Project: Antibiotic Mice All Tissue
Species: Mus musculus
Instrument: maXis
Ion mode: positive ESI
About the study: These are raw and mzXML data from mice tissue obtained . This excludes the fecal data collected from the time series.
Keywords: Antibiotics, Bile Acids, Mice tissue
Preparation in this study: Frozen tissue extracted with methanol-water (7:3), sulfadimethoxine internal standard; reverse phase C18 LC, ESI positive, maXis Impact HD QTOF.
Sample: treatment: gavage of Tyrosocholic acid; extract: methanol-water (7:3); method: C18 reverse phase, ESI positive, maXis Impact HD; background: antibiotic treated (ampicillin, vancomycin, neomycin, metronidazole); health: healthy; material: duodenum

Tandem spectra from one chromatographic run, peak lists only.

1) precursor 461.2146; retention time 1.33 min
idx|Mass|Int. (%)
1|242.0999|100
2|130.0460|20
3|157.1377|15
4|223.0787|13
5|201.1224|13
6|147.0791|11
7|199.0706|11
8|242.0584|8
9|185.1266|8
10|141.0997|7
11|159.0725|7
12|153.0559|7
13|141.0642|7
14|173.1264|7
15|201.0918|7
16|214.1625|7
17|243.1013|7
18|148.0589|7
19|155.0814|6
20|131.1147|6
21|167.0813|6
22|188.1231|6
23|243.0690|6
24|130.0809|6
25|239.1174|6
26|259.0899|6
27|118.0867|6
28|200.0944|6
29|203.1009|6
30|274.0989|6
31|171.0994|6
32|264.1171|6
33|200.1337|5
34|96.0424|5
35|106.0552|5
36|238.1177|5

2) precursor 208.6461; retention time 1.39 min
idx|Mass|Int. (%)
1|84.0822|100
2|129.1017|29
3|110.0712|25
4|130.0919|24
5|86.0990|21
6|84.0462|16
7|112.0942|10
8|129.0724|8
9|127.0900|7
10|115.0582|7
11|147.1096|7
12|91.0624|7
13|148.1120|6
14|154.0876|6
15|85.0475|6
16|137.0852|6
17|96.0658|6
18|83.0679|6
19|131.0842|6
20|190.0795|5
21|85.0865|5
22|98.0409|5
23|175.1210|5
24|120.0771|5
25|115.0965|5
26|128.8387|5
27|99.0601|5
28|113.1140|5
29|103.0532|4
30|116.0659|4
31|148.8627|4
32|152.1179|4
33|70.0604|4
34|142.0716|4
35|120.0072|4
36|169.0831|4

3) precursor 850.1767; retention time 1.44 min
idx|Mass|Int. (%)
1|229.1538|100
2|230.1568|15
3|231.1686|11
4|86.0947|4
5|622.0139|3

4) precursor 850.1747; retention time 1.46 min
idx|Mass|Int. (%)
1|229.1541|100
2|230.1579|13
3|231.1666|12
4|622.0316|4

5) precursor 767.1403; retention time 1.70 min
idx|Mass|Int. (%)
1|622.0256|100
2|623.0320|14
3|146.1170|12
4|129.1025|3
5|203.1052|3
6|150.0758|3
7|375.1823|2
8|624.0386|2
9|147.1196|2
10|337.1449|2
11|538.1475|2
12|87.0905|2
13|187.1192|2
14|221.1017|2
15|677.9398|2
16|145.9633|2

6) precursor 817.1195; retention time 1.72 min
idx|Mass|Int. (%)
1|622.0283|100
2|196.0953|73
3|179.0706|26
4|136.0739|23
5|623.0296|20
6|147.0466|7
7|180.0734|6
8|197.1106|6
9|156.0743|5
10|137.0552|4
11|624.0321|4
12|688.2892|4
13|139.0666|4
14|127.0379|3
15|198.0872|3
16|531.1837|3
17|216.0852|3
18|316.1466|3

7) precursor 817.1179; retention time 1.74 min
idx|Mass|Int. (%)
1|622.0322|100
2|196.0970|45
3|179.0695|22
4|136.0777|18
5|623.0302|12
6|137.0581|8
7|180.0740|5
8|197.0965|4
9|147.0485|3
10|137.0791|3
11|624.0461|3
12|712.3102|3
13|311.1339|3
14|352.9979|2
15|181.9696|2
16|562.2802|2
17|731.3726|2
18|430.1165|2
19|429.1359|2

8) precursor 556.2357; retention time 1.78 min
idx|Mass|Int. (%)
1|110.0716|100
2|195.0868|58
3|556.2394|16
4|310.1129|15
5|167.0929|14
6|425.1407|12
7|111.0742|9
8|201.1243|7
9|196.0843|5
10|355.1555|4
11|129.1040|4
12|194.1035|4
13|443.1554|4
14|152.0548|4
15|122.0688|4
16|101.0679|4
17|293.1028|4
18|238.1293|4
19|168.0970|3
20|247.1237|3
21|198.0709|3
22|510.2442|3
23|260.1990|3
24|401.1733|3
25|115.0557|3
26|182.0812|3
27|188.0510|3
28|248.1123|3
29|292.1080|3
30|229.0821|3
31|82.0030|3
32|538.2401|2
33|352.1935|2
34|173.0529|2
35|246.1406|2
36|311.1568|2

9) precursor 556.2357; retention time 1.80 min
idx|Mass|Int. (%)
1|110.0718|100
2|195.0897|42
3|167.0932|19
4|310.1100|12
5|425.1363|10
6|138.0677|9
7|556.2299|8
8|443.1539|8
9|292.1034|6
10|111.0744|6
11|194.1018|4
12|187.1026|4
13|93.0457|4
14|150.0563|4
15|223.1554|3
16|140.0825|3
17|238.1277|3
18|538.2261|3
19|248.1171|3
20|293.1107|3
21|196.0824|3
22|168.0928|3
23|247.1235|3
24|231.0642|3
25|187.1486|3
26|122.0756|3
27|178.0740|3
28|129.0989|3
29|274.1010|3
30|143.0813|2
31|228.1196|2
32|173.0569|2
33|202.0822|2
34|306.1389|2
35|426.1428|2
36|324.1567|2

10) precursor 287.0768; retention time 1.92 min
idx|Mass|Int. (%)
1|136.0628|100
2|112.0500|58
3|137.0648|14
4|97.0270|11
5|175.1192|6
6|110.0707|5
7|129.0975|5
8|181.1046|5
9|130.9988|5
10|141.1059|4
11|278.1126|4
12|118.0867|4
13|267.1475|4
14|95.0219|4
15|226.1102|4
16|158.0848|3
17|182.0787|3
18|248.1136|3
19|156.0769|3
20|185.1358|3
21|206.0313|3
22|240.1381|3
23|283.2178|3
24|110.0258|3
25|129.0698|3
26|170.0477|3
27|187.1100|3
28|177.0582|2
29|210.1628|2
30|119.0378|2
31|126.0579|2
32|190.0641|2
33|100.0780|2
34|164.9902|2
35|228.1764|2
36|158.1273|2

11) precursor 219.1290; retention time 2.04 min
idx|Mass|Int. (%)
1|110.0710|100
2|156.0760|56
3|162.1015|12
4|111.0744|9
5|95.0585|8
6|86.0951|6
7|120.0818|6
8|93.0434|5
9|193.1278|4
10|166.0655|3
11|84.0766|3
12|119.0425|3
13|157.1339|3
14|157.0879|3
15|85.0104|3
16|120.0554|2
17|139.0025|2
18|100.0253|2
19|130.0853|2
20|175.0895|2
21|137.0674|2
22|164.1188|2
23|122.0724|2
24|139.0826|2

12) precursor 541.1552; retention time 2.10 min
idx|Mass|Int. (%)
1|136.0609|100
2|137.0608|11
3|156.0803|10
4|227.1049|7
5|277.1069|6
6|332.0785|6
7|216.0981|5
8|112.0357|5
9|227.0822|5
10|201.1195|5
11|384.1627|4
12|159.0726|4
13|171.1111|4
14|212.0654|4
15|245.1101|4
16|502.7203|4
17|187.1063|4
18|235.1011|4
19|374.1516|4
20|112.0512|4
21|152.0538|4
22|248.1522|4
23|120.0751|4
24|244.0960|4
25|251.0861|4
26|314.1028|4
27|169.0919|4
28|260.1615|4
29|147.1233|4
30|110.0737|3
31|138.0923|3
32|195.0868|3
33|175.1190|3
34|197.1655|3
35|228.1045|3
36|237.1339|3

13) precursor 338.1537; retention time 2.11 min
idx|Mass|Int. (%)
1|120.0807|100
2|177.1015|14
3|121.0859|10
4|103.0544|5
5|84.0412|3
6|178.1031|2
7|138.0526|2

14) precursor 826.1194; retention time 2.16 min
idx|Mass|Int. (%)
1|622.0297|100
2|188.0700|50
3|205.0973|22
4|623.0357|13
5|189.0732|5
6|206.0977|3
7|624.0312|3

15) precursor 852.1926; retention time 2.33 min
idx|Mass|Int. (%)
1|231.1691|100
2|622.0291|63
3|229.1538|24
4|232.1727|17
5|116.0673|9
6|623.0275|9
7|230.1574|8
8|152.0554|6
9|185.1622|5
10|384.1084|4
11|268.1043|3
12|850.3748|3
13|615.2595|3
14|129.0763|3
15|183.1193|3
16|685.2933|3
17|831.4485|3
18|446.2420|3
19|317.1972|3
20|136.0482|2
21|54.9502|2
22|171.1116|2
23|112.0497|2
24|228.0340|2
25|432.1718|2
26|117.0735|2
27|187.1040|2
28|849.3947|2
29|201.0865|2
30|301.0942|2

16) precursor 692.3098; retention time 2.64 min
idx|Mass|Int. (%)
1|201.1235|100
2|173.1276|93
3|304.1319|34
4|403.1431|34
5|148.0588|32
6|492.1949|27
7|272.1579|27
8|692.3058|26
9|327.1308|26
10|274.0986|26
11|474.1811|25
12|231.0961|25
13|244.0934|23
14|288.1180|21
15|345.1423|21
16|444.2065|21
17|387.1856|17
18|202.1261|16
19|228.0982|16
20|245.0726|15
21|249.1077|15
22|159.0736|15
23|129.0994|14
24|187.0663|14
25|674.2866|14
26|227.1027|14
27|401.1683|12
28|387.1563|12
29|527.2540|12
30|545.2612|11
31|251.1472|11
32|299.1272|11
33|355.1631|11
34|199.0735|11
35|156.0786|10
36|243.0959|10

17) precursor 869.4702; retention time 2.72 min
idx|Mass|Int. (%)
1|869.4705|100
2|245.1848|16
3|325.1845|15
4|358.2152|10
5|568.3418|10
6|622.0300|7
7|342.1788|7
8|626.3203|7
9|187.1105|6
10|341.1802|6
11|639.3758|6
12|484.2760|6
13|244.1594|6
14|283.1446|5
15|627.3059|5
16|246.1839|5
17|329.1819|5
18|284.1269|5
19|399.1917|5
20|204.0875|5
21|215.1444|5
22|313.1815|5
23|867.3586|5
24|551.3211|4
25|615.3101|4
26|372.1924|4
27|499.2299|4
28|340.1844|4
29|401.1965|4
30|512.2720|4
31|302.1233|4
32|510.2527|3
33|396.2170|3
34|608.2849|3
35|417.2076|3
36|867.4517|3

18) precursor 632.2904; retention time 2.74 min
idx|Mass|Int. (%)
1|288.0825|100
2|201.1221|83
3|229.1162|66
4|232.1285|51
5|258.1078|51
6|632.2902|49
7|147.0734|41
8|401.1660|41
9|183.1116|40
10|215.1008|34
11|187.1063|34
12|403.1072|31
13|227.1028|31
14|216.1016|29
15|287.1017|28
16|386.1698|28
17|129.1030|27
18|173.0497|27
19|230.1173|27
20|215.1396|25
21|199.1778|25
22|171.1137|24
23|230.0775|23
24|404.1749|23
25|241.0880|23
26|383.1511|23
27|456.1801|21
28|233.1346|21
29|217.0783|21
30|199.1064|20
31|173.0935|20
32|186.1239|20
33|284.1302|19
34|244.1298|19
35|286.1381|19
36|484.1671|19

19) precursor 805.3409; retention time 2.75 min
idx|Mass|Int. (%)
1|805.3418|100
2|129.1022|57
3|433.1750|42
4|244.1246|38
5|373.1722|34
6|226.1186|33
7|803.3746|28
8|803.4114|25
9|355.1563|19
10|561.2753|15
11|344.1266|14
12|213.0890|14
13|365.1960|12
14|415.2032|10
15|801.4183|10
16|366.1852|10
17|221.0924|9
18|622.2893|9
19|230.1197|9
20|434.1729|9
21|543.2489|9
22|422.2105|8
23|337.1930|8
24|201.1182|8
25|444.2166|8
26|640.2870|8
27|110.0720|7
28|217.1183|7
29|342.1246|7
30|493.2510|7
31|802.3980|7
32|260.1602|6
33|84.0817|6
34|785.3597|6
35|337.1455|6
36|259.1052|6

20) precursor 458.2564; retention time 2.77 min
idx|Mass|Int. (%)
1|187.1070|100
2|229.1531|61
3|229.0911|37
4|203.1009|23
5|245.1128|16
6|288.1547|13
7|215.1373|12
8|226.1189|12
9|197.1298|11
10|242.1498|11
11|230.1601|10
12|342.1740|10
13|129.1032|10
14|244.1295|10
15|201.1218|9
16|171.1115|9
17|173.1271|9
18|227.1042|8
19|143.1177|8
20|184.0706|8
21|243.1327|8
22|207.1110|8
23|440.2505|8
24|188.1102|7
25|212.0685|7
26|213.1580|7
27|120.0796|7
28|272.1643|7
29|159.1099|7
30|147.0773|7
31|187.1446|6
32|157.1320|6
33|208.0624|6
34|199.1067|6
35|185.1630|6
36|201.0882|6

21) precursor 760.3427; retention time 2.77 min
idx|Mass|Int. (%)
1|760.3451|100
2|326.1712|34
3|454.2296|26
4|213.0891|22
5|249.1061|21
6|377.2056|19
7|757.3958|19
8|758.3881|18
9|478.2510|15
10|465.2850|12
11|455.2358|11
12|568.2787|10
13|185.0898|9
14|608.3772|8
15|378.2026|8
16|710.3138|8
17|456.2368|7
18|148.0591|7
19|129.1017|7
20|298.1795|7
21|359.1918|7
22|342.1941|6
23|272.1641|6
24|415.1988|6
25|751.8282|6
26|569.2891|5
27|519.2543|5
28|555.3217|5
29|327.1810|5
30|636.8088|5
31|187.1093|5
32|702.8263|5
33|758.3082|5
34|589.2771|4
35|203.1030|4
36|215.1363|4

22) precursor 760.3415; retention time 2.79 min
idx|Mass|Int. (%)
1|758.4091|100
2|249.1074|80
3|326.1724|78
4|454.2322|71
5|757.4116|71
6|377.2064|64
7|758.3226|53
8|478.2525|39
9|465.2804|37
10|86.0958|36
11|327.1720|36
12|229.1634|34
13|129.1005|32
14|455.2342|29
15|710.2946|29
16|217.1193|26
17|230.1489|26
18|213.0861|25
19|250.1097|25
20|493.2010|24
21|201.0913|21
22|285.1263|20
23|751.8485|20
24|461.2598|20
25|645.2968|20
26|185.0819|19
27|272.1577|18
28|475.2385|18
29|345.1313|18
30|187.1082|18
31|415.2174|18
32|608.3782|18
33|387.1874|17
34|515.1982|17
35|654.8116|17
36|444.1726|16

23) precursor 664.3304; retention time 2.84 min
idx|Mass|Int. (%)
1|664.3326|100
2|402.1994|29
3|187.1042|28
4|515.2857|24
5|155.0832|21
6|274.1006|21
7|487.2913|18
8|147.0746|16
9|215.1375|16
10|157.0976|14
11|359.1925|14
12|356.1923|13
13|101.0702|13
14|186.1242|13
15|229.1196|12
16|226.1196|12
17|185.0913|11
18|129.1026|11
19|216.1022|11
20|385.1599|11
21|84.0804|11
22|256.0947|11
23|384.1878|11
24|189.0851|11
25|247.1324|10
26|172.1085|10
27|241.0801|10
28|201.1051|10
29|244.0899|10
30|284.1139|10
31|290.1327|9
32|228.1340|9
33|243.1355|9
34|240.0967|9
35|287.1680|9
36|102.0559|9

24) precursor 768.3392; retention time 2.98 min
idx|Mass|Int. (%)
1|451.1826|100
2|265.1155|94
3|237.1212|91
4|522.2531|77
5|550.2471|76
6|286.1373|59
7|768.3469|55
8|201.0864|45
9|219.0954|43
10|504.2332|40
11|229.1139|39
12|394.1638|35
13|532.2432|33
14|187.0725|32
15|136.0723|30
16|258.1430|29
17|215.1386|26
18|240.1335|25
19|247.1133|24
20|266.1242|23
21|397.1705|20
22|187.1035|20
23|293.1152|19
24|452.1806|19
25|523.2562|19
26|415.1806|18
27|300.1490|18
28|371.2393|16
29|378.1292|16
30|551.2493|16
31|318.1686|15
32|350.1308|15
33|185.0943|14
34|679.2967|14
35|201.1260|14
36|244.1272|14

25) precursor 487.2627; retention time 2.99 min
idx|Mass|Int. (%)
1|286.1384|100
2|201.1229|69
3|260.1575|62
4|243.1329|59
5|171.1111|58
6|229.1184|57
7|228.1340|56
8|187.0688|55
9|357.1773|48
10|129.1020|47
11|215.1388|46
12|143.1176|45
13|258.1060|45
14|147.0733|42
15|318.1627|37
16|203.1018|36
17|272.1609|31
18|244.1303|27
19|231.0965|25
20|242.1481|25
21|303.1007|23
22|120.0801|22
23|159.0773|22
24|406.2326|21
25|200.1398|20
26|203.1396|20
27|260.1211|19
28|454.2566|19
29|341.2165|19
30|358.1620|19
31|329.1828|19
32|230.1288|17
33|173.0903|17
34|371.2203|16
35|229.1495|16
36|243.1060|16

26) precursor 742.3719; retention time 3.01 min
idx|Mass|Int. (%)
1|558.2505|100
2|384.1492|30
3|129.1027|29
4|483.2224|25
5|455.2309|22
6|215.1387|21
7|339.1368|20
8|559.2559|19
9|226.1217|19
10|315.1695|18
11|367.1245|18
12|203.1043|17
13|270.1061|17
14|136.0739|15
15|357.1715|15
16|214.1173|14
17|200.1369|14
18|456.2063|14
19|253.1168|14
20|466.1954|13
21|201.1199|13
22|244.1291|13
23|739.3592|12
24|227.0996|11
25|241.0820|11
26|157.1311|11
27|329.1480|11
28|399.1892|10
29|229.1503|10
30|204.1076|10
31|314.1793|10
32|385.1478|10
33|86.0929|10
34|234.1128|10
35|345.2114|9
36|359.1743|9

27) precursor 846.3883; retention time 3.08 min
idx|Mass|Int. (%)
1|460.2036|100
2|286.1354|43
3|461.2126|29
4|244.1266|24
5|587.2250|21
6|658.2693|20
7|229.1136|15
8|385.2136|15
9|843.4147|14
10|315.1248|13
11|344.1471|13
12|844.3885|13
13|844.4441|13
14|272.1628|12
15|385.1841|12
16|357.1804|12
17|772.3586|12
18|487.2180|11
19|213.0821|11
20|258.1095|10
21|200.1412|10
22|516.2513|10
23|559.2964|10
24|528.2764|10
25|503.2554|10
26|343.1615|9
27|129.1048|9
28|314.2123|9
29|569.2202|9
30|245.0829|9
31|371.1950|9
32|458.2008|9
33|769.4167|8
34|185.1632|8
35|201.1228|8
36|314.1697|8

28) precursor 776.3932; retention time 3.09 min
idx|Mass|Int. (%)
1|388.1819|100
2|389.1904|28
3|373.1775|21
4|229.1186|12
5|233.1519|12
6|370.1704|12
7|774.4094|11
8|234.1052|10
9|242.1153|10
10|516.2264|10
11|776.3912|9
12|498.2341|9
13|245.0751|9
14|428.2046|9
15|291.1287|8
16|216.1024|8
17|228.1353|8
18|300.1523|8
19|187.1094|7
20|217.0789|7
21|230.1113|7
22|227.0911|7
23|157.0965|7
24|456.2010|7
25|216.1326|7
26|147.0739|7
27|284.1229|7
28|129.0984|7
29|185.0951|6
30|235.1064|6
31|259.0921|6
32|201.1226|6
33|213.1604|6
34|229.0973|6
35|430.1799|6
36|772.3685|6

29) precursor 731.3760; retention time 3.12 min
idx|Mass|Int. (%)
1|230.1143|100
2|215.1378|92
3|398.2021|48
4|516.2331|46
5|274.1014|44
6|229.1550|26
7|731.3867|26
8|243.1351|24
9|169.0965|22
10|387.1815|21
11|502.2557|18
12|244.1298|18
13|327.1663|17
14|344.1776|16
15|334.1696|16
16|317.1478|16
17|136.0742|15
18|102.0541|15
19|399.2078|14
20|300.1551|14
21|403.1576|13
22|216.1463|13
23|201.0870|13
24|227.1013|13
25|499.2555|13
26|256.1297|13
27|341.1776|13
28|729.4003|12
29|244.1630|12
30|213.0947|12
31|171.1103|12
32|297.1598|11
33|388.1950|11
34|216.0954|11
35|229.1222|11
36|561.2817|11

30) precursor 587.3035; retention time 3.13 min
idx|Mass|Int. (%)
1|185.0930|100
2|318.1305|75
3|187.1060|65
4|157.0974|39
5|201.1232|39
6|215.1365|30
7|300.1543|29
8|203.1006|28
9|116.0714|27
10|143.1176|27
11|229.1529|24
12|171.1118|22
13|221.0763|22
14|120.0823|22
15|197.1283|21
16|185.1657|21
17|159.1104|20
18|183.1469|19
19|173.1285|19
20|186.0942|19
21|159.0942|19
22|243.1314|19
23|240.1391|18
24|213.1604|17
25|244.0887|16
26|200.1401|16
27|203.0704|16
28|86.0957|16
29|242.1504|15
30|129.1051|15
31|199.1073|14
32|229.1197|14
33|228.1345|13
34|136.0743|13
35|102.0530|13
36|244.1670|12

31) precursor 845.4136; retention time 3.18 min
idx|Mass|Int. (%)
1|373.2037|100
2|845.4033|74
3|374.1369|54
4|502.2466|30
5|375.1363|20
6|303.1020|20
7|346.1348|18
8|375.2157|18
9|403.1759|17
10|300.1486|15
11|445.2268|15
12|530.2458|14
13|229.1201|13
14|199.1430|13
15|242.1480|12
16|601.3179|12
17|630.3135|12
18|531.2447|11
19|843.4216|11
20|730.3727|10
21|474.2081|10
22|245.0779|10
23|227.1048|10
24|217.1189|10
25|374.2170|10
26|229.1511|10
27|512.2446|10
28|203.0641|9
29|254.1437|9
30|428.2197|9
31|276.1501|9
32|318.1021|9
33|342.2011|9
34|644.2847|9
35|460.2451|9
36|235.1039|9

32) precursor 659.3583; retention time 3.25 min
idx|Mass|Int. (%)
1|227.1025|100
2|459.2438|50
3|199.1082|32
4|340.1867|32
5|187.1050|30
6|215.1375|24
7|201.1219|21
8|229.1522|18
9|173.1266|16
10|171.1111|15
11|353.2175|14
12|243.1389|14
13|86.0965|13
14|242.1487|13
15|244.1275|13
16|185.0913|13
17|213.0859|12
18|460.2563|12
19|129.1004|11
20|341.1861|11
21|147.0766|10
22|186.0848|10
23|229.1206|10
24|173.0917|10
25|226.1134|10
26|282.1800|9
27|371.2301|9
28|228.1020|9
29|171.1465|9
30|233.1465|9
31|441.2417|9
32|474.2407|9
33|300.1534|9
34|359.1659|9
35|314.1722|9
36|245.1170|9

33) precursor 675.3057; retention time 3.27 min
idx|Mass|Int. (%)
1|362.1379|100
2|675.3040|15
3|363.1394|15
4|672.3549|12
5|213.0874|11
6|185.1294|10
7|491.1832|9
8|673.3439|8
9|314.1700|8
10|187.1057|8
11|364.1366|7
12|428.2148|6
13|444.2021|6
14|302.1318|6
15|265.0848|6
16|557.2856|6
17|229.1560|5
18|157.1302|5
19|244.1267|4
20|228.1312|4
21|227.1740|4
22|247.1127|4
23|541.2864|4
24|411.2223|4
25|197.1272|4
26|329.1848|4
27|229.1189|4
28|316.1548|3
29|230.1120|3
30|300.1519|3
31|213.1562|3
32|526.2506|3
33|357.1754|3
34|324.1148|3
35|201.1244|3
36|345.1364|3

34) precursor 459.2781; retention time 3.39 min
idx|Mass|Int. (%)
1|201.1223|100
2|129.1016|92
3|228.1341|78
4|171.1098|57
5|189.0867|56
6|110.0704|50
7|197.1289|48
8|120.0788|46
9|229.1166|45
10|171.1479|44
11|153.1006|43
12|156.0785|40
13|136.0745|38
14|183.1101|34
15|229.1566|34
16|86.0951|33
17|187.1467|33
18|143.1152|33
19|199.1084|32
20|116.0684|32
21|186.1190|30
22|185.1632|27
23|243.1246|27
24|173.1259|27
25|223.1549|26
26|157.0997|26
27|195.1094|25
28|175.1189|25
29|159.0886|24
30|185.1230|24
31|189.1177|24
32|217.0831|23
33|167.0795|23
34|202.0836|23
35|244.1334|23
36|155.0826|22

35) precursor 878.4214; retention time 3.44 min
idx|Mass|Int. (%)
1|878.4224|100
2|431.2087|84
3|448.2165|44
4|432.2120|24
5|545.2520|24
6|229.1564|15
7|278.1136|15
8|314.1245|14
9|213.0859|14
10|413.2116|14
11|876.4366|11
12|136.0757|11
13|242.1467|10
14|875.4652|10
15|219.1307|10
16|429.2049|9
17|227.1019|9
18|228.1265|9
19|335.1369|9
20|201.1210|9
21|823.4216|8
22|187.1114|8
23|433.2072|8
24|244.1327|8
25|284.1740|8
26|862.4161|8
27|175.1228|7
28|197.1298|7
29|420.2217|7
30|283.1745|7
31|450.2305|7
32|195.0742|7
33|875.4019|7
34|762.3326|7
35|341.1736|7
36|421.2295|7

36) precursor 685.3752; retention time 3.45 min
idx|Mass|Int. (%)
1|555.2855|100
2|538.2591|72
3|200.1000|60
4|668.3665|56
5|230.1153|46
6|685.3772|43
7|500.2676|41
8|425.1736|39
9|510.2724|30
10|651.3452|30
11|442.2065|28
12|556.2963|27
13|244.1277|27
14|427.2270|25
15|682.3629|25
16|217.1311|24
17|683.3496|24
18|242.1500|23
19|669.3777|22
20|314.1456|20
21|328.1598|20
22|457.2661|20
23|243.1081|19
24|472.2353|19
25|229.1529|18
26|585.8215|18
27|652.3392|17
28|229.1159|17
29|356.1986|17
30|300.1654|16
31|344.1690|15
32|471.2510|15
33|527.2903|15
34|539.2687|15
35|384.1832|13
36|648.3267|13

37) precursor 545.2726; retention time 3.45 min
idx|Mass|Int. (%)
1|229.1173|100
2|201.0860|84
3|229.1536|84
4|227.1739|82
5|199.1779|75
6|201.1205|59
7|173.0902|53
8|299.1675|52
9|243.1337|50
10|215.1382|50
11|187.1064|49
12|129.1010|42
13|199.1414|39
14|197.1274|35
15|110.0709|34
16|171.1126|34
17|213.0837|33
18|298.2087|31
19|230.1169|31
20|244.0943|31
21|141.0996|30
22|318.1605|29
23|391.1930|29
24|286.1396|29
25|242.1487|29
26|284.1330|28
27|300.1526|28
28|427.2500|27
29|203.1020|27
30|302.1352|25
31|415.2170|25
32|217.0824|24
33|314.1730|24
34|316.1516|24
35|248.1255|23
36|202.0829|22

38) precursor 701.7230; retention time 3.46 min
idx|Mass|Int. (%)
1|413.1657|100
2|342.1294|72
3|360.1378|54
4|431.1714|39
5|259.0911|25
6|414.1706|21
7|240.1326|20
8|408.2175|18
9|213.1259|17
10|698.3686|16
11|244.1289|15
12|479.2570|14
13|343.1268|14
14|699.3971|14
15|147.0750|13
16|169.0967|13
17|314.1648|13
18|241.0807|12
19|229.1512|12
20|271.1455|11
21|316.1105|11
22|358.1986|10
23|332.1454|10
24|215.1355|10
25|361.1391|9
26|342.2030|9
27|203.1012|8
28|229.1185|8
29|201.1238|8
30|243.1269|8
31|187.1031|8
32|485.2451|8
33|330.1814|7
34|230.1142|7
35|684.3522|7
36|243.1090|7

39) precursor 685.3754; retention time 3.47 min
idx|Mass|Int. (%)
1|472.2437|100
2|538.2601|94
3|388.1843|92
4|555.2848|90
5|425.1776|85
6|328.1606|83
7|200.1016|76
8|668.3683|71
9|230.1147|62
10|217.1268|57
11|314.1435|39
12|427.2262|38
13|556.2833|37
14|527.2899|33
15|683.3488|32
16|442.1993|31
17|229.1175|31
18|473.2443|31
19|651.3494|30
20|155.0815|29
21|227.1039|27
22|326.2050|26
23|344.1740|25
24|215.1367|24
25|510.2654|24
26|229.1523|23
27|500.2634|23
28|243.1264|23
29|669.3742|22
30|187.1033|22
31|212.0979|21
32|539.2617|21
33|571.3170|21
34|147.0765|21
35|397.1815|20
36|439.2522|20

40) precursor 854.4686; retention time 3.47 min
idx|Mass|Int. (%)
1|668.3690|100
2|555.2847|60
3|669.3745|40
4|651.3445|39
5|538.2635|31
6|854.4661|30
7|556.2899|19
8|640.3711|17
9|652.3452|15
10|341.2177|15
11|229.1570|15
12|623.3511|14
13|228.1332|13
14|539.2601|13
15|427.2294|11
16|442.1974|11
17|527.3002|10
18|328.1601|10
19|670.3381|10
20|425.1884|10
21|510.2593|9
22|670.3787|9
23|285.1520|8
24|279.1315|7
25|469.2703|7
26|445.2217|7
27|557.2972|7
28|668.2968|7
29|424.2550|7
30|628.3146|7
31|357.2029|6
32|356.1956|6
33|226.1186|6
34|580.3074|6
35|314.1483|6
36|441.2472|6
